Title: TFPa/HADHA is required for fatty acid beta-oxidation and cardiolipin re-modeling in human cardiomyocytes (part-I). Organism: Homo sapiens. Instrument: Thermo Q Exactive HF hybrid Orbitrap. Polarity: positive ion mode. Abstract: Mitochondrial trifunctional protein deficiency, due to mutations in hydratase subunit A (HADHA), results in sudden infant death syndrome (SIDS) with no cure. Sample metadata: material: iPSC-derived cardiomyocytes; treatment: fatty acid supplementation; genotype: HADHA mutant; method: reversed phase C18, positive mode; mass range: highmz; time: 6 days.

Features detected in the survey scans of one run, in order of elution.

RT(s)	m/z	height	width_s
296	1967.3789	2.7e5	6
296	1975.8957	2.3e5	6
296	1968.8854	2.3e5	5
296	1554.1094	4.3e5	3
296	1533.5904	2.9e5	3
296	1905.8856	1.6e5	4
297	1943.8918	3.3e5	5
297	1522.6013	3.1e5	3
297	1945.8913	2.8e5	4
297	1941.8822	2.8e5	8
297	1944.4097	2.8e5	5
297	1919.3985	2.7e5	4
297	1529.6139	2.7e5	3
297	1901.8766	2.5e5	5
297	1939.8989	2.1e5	4
297	1958.3858	2.0e5	3
297	1955.3988	2.0e5	4
297	1916.8997	1.7e5	2
297	1929.3921	1.3e5	5
297	1634.1264	7.8e4	3
298	1937.8752	2.7e5	10
298	1927.3798	2.0e5	6
298	1547.6009	1.9e5	5
298	1971.3956	1.6e5	6
298	1913.8644	1.4e5	7
298	1554.6173	4.4e5	5
298	1601.0646	3.4e5	2
298	1580.6054	3.3e5	2
298	1626.0860	3.1e5	3
298	1962.3826	2.9e5	3
298	1923.8775	2.7e5	6
298	1975.3847	2.6e5	5
298	1604.6104	2.6e5	2
298	1985.3847	2.5e5	2
298	1923.3847	2.4e5	3
298	1933.3703	2.4e5	4
298	1593.6080	2.4e5	5
298	1972.8794	2.3e5	4
298	1921.3726	2.3e5	3
298	1953.3954	2.2e5	5
